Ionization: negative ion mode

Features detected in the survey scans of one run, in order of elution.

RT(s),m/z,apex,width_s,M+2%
568,145.903,1.3e1,12,-
568,215.168,9.1e0,12,-
568,144.927,8.3e0,10,-
568,176.857,6.1e0,11,-
568,635.618,5.6e0,12,-
569,148.901,1.4e1,8,-
569,142.943,3.0e0,9,-
571,127.933,6.1e0,6,-
573,192.893,6.1e0,8,-
573,240.874,4.1e0,8,-
574,457.783,5.1e0,11,-
575,174.868,1.3e1,5,-
575,104.932,6.1e0,14,-
576,140.902,1.6e1,5,-
576,542.732,7.1e0,8,-
578,184.889,1.0e1,9,-
578,245.823,9.1e0,6,-
580,246.936,7.1e0,6,-
581,189.855,6.1e0,11,-
582,496.736,9.0e0,7,-
582,112.990,7.1e0,16,-
583,429.811,9.4e0,8,-
584,143.899,1.6e1,9,-
584,217.872,8.5e0,8,-
585,143.903,1.0e1,8,-
586,102.953,8.1e0,10,-
586,189.892,3.0e0,6,-
587,270.868,1.2e1,8,-
587,142.891,6.1e0,8,-
589,103.925,7.1e0,17,-
590,316.872,9.1e0,5,-
591,117.927,1.6e1,12,-
592,429.801,1.0e1,11,-
594,143.896,1.2e1,6,-
594,188.891,9.1e0,17,-
594,123.904,6.7e0,14,-
595,129.938,9.4e0,7,-
596,492.804,4.1e0,9,-
597,148.906,1.3e1,14,-
597,118.932,7.8e0,13,-
597,145.939,5.1e0,13,-
598,184.891,8.1e0,11,-
599,190.889,1.0e1,9,-
600,142.899,1.1e1,21,-
601,316.873,8.1e0,9,-
602,114.936,1.1e1,49,-
602,176.860,1.0e1,9,-
602,271.878,6.1e0,6,-
602,543.728,5.1e0,14,-
603,190.932,7.1e0,11,-
603,527.715,5.1e0,8,-
605,401.809,1.3e1,13,-
605,531.275,1.3e1,5,-
605,214.833,8.2e0,7,-
606,174.862,1.5e1,13,-
606,429.808,1.0e1,8,-
607,302.785,8.1e0,9,-
609,112.989,1.1e1,6,-
610,136.896,5.1e0,9,-
611,340.862,1.0e1,20,-
611,263.832,4.6e0,8,-
612,146.941,1.3e1,7,-
613,142.903,8.1e0,9,-
613,494.752,6.1e0,9,-
614,342.854,9.7e0,7,-
614,102.932,9.1e0,6,-
615,430.812,7.1e0,5,-
615,123.902,4.1e0,13,-
615,134.894,4.1e0,15,-
617,475.819,5.1e0,6,-
618,340.868,1.3e1,11,-
618,176.860,1.0e1,15,-
620,532.758,6.1e0,8,-
620,418.799,5.1e0,8,-
621,140.901,1.0e1,7,-
621,260.823,8.2e0,10,-
621,258.831,5.1e0,7,-
622,270.867,1.0e1,8,-
622,123.902,4.1e0,13,-
623,129.931,6.1e0,10,-
625,320.756,5.1e0,9,-
626,150.917,5.1e0,8,-
626,103.923,4.3e0,11,-
628,148.902,1.2e1,7,-
628,140.905,1.2e1,11,-
629,344.867,1.5e1,12,-
629,342.859,1.3e1,11,-
631,340.870,1.2e1,9,-
633,237.876,3.0e0,5,-
634,256.825,8.1e0,5,-
634,192.931,6.1e0,12,-
635,540.735,4.1e0,6,-
639,143.901,1.3e1,14,-
639,112.990,1.2e1,8,-
639,125.931,5.1e0,11,-
639,222.831,4.1e0,7,-
639,127.933,3.0e0,5,-
641,320.769,5.1e0,11,-
641,301.800,4.1e0,14,-
642,145.895,6.1e0,10,-
643,112.985,1.0e1,8,-
643,390.796,7.1e0,9,-
643,118.932,7.1e0,13,-
645,158.897,1.5e1,29,-
645,640.705,7.1e0,6,-
647,189.857,8.1e0,9,-
648,316.865,6.1e0,10,-
649,144.894,1.3e1,8,-
649,187.892,8.1e0,17,-
650,751.399,7.1e0,8,-
650,418.800,6.1e0,5,-
651,150.919,6.1e0,10,-
652,751.420,7.6e0,10,-
652,485.282,7.1e0,11,-
653,401.811,9.0e0,7,-
655,101.935,8.1e0,18,-
658,248.941,6.1e0,13,-
658,250.938,4.1e0,9,-
659,104.929,6.1e0,21,-
659,183.013,6.1e0,17,-
659,618.677,3.0e0,7,-
660,136.894,5.7e0,10,-
660,105.925,3.0e0,6,-
661,401.830,7.1e0,10,-
661,344.801,5.1e0,10,-
662,270.870,1.1e1,22,-
662,142.896,1.1e1,10,-
662,186.886,3.0e0,8,-
663,190.889,1.0e1,27,-
663,492.791,6.1e0,10,-
664,123.900,9.1e0,7,-
664,134.896,8.1e0,13,-
664,542.735,5.1e0,9,-
665,143.906,1.4e1,7,-
665,112.987,1.0e1,33,-
665,188.886,6.1e0,13,-
665,199.852,3.0e0,10,-
667,476.283,1.1e1,11,-
668,140.900,1.5e1,12,-
668,144.928,1.0e1,16,-
668,145.902,9.1e0,12,-
668,320.759,6.1e0,9,-
669,146.942,9.1e0,8,-
669,645.678,4.1e0,6,-
673,261.826,4.1e0,8,-
674,485.292,1.2e1,9,-
675,220.834,9.1e0,7,-
675,199.855,4.1e0,6,-
677,125.931,6.1e0,13,-
679,277.154,7.2e0,9,-
680,340.869,9.5e0,22,-
680,262.827,6.6e0,9,-
680,252.855,4.1e0,4,-
682,342.876,9.5e0,11,-
682,154.955,4.0e0,8,-
683,102.936,1.3e1,9,-
683,145.899,6.8e0,5,-
683,190.889,6.1e0,10,-
684,161.900,1.6e1,9,-
684,144.926,1.3e1,20,-
684,143.898,1.0e1,13,-
686,429.804,1.3e1,7,-
686,142.900,9.1e0,18,-
687,250.947,6.1e0,5,-
690,148.902,1.0e1,10,-
691,114.939,1.1e1,14,-
691,101.927,4.7e0,9,-
692,112.990,1.3e1,29,-
692,542.744,6.1e0,10,-
692,190.937,5.2e0,10,-
693,243.198,7.1e0,5,-
694,144.898,1.3e1,9,-
695,187.887,5.1e0,6,-
696,190.893,1.2e1,3,-
696,297.155,9.9e0,8,-
696,490.785,5.1e0,6,-
697,345.856,3.0e0,6,-
698,485.288,1.1e1,5,-
699,158.897,1.5e1,33,-
700,154.943,5.1e0,6,-
702,123.904,8.1e0,15,-
709,429.810,1.1e1,8,-
710,144.928,1.1e1,6,-
711,1009.542,1.1e1,5,-
711,712.618,3.0e0,5,-
713,104.930,8.4e0,5,-
714,340.865,1.3e1,10,-
715,102.953,7.1e0,10,-
717,144.924,1.6e1,12,-
719,344.857,1.6e1,12,-
719,190.886,7.6e0,6,-
719,118.934,6.1e0,21,-
720,246.938,6.1e0,5,-
721,308.778,5.1e0,9,-
723,146.941,8.1e0,12,-
724,143.902,1.0e1,10,-
724,127.933,8.1e0,7,-
725,342.863,1.1e1,9,-
725,154.947,6.1e0,7,-
729,146.898,1.1e1,10,-
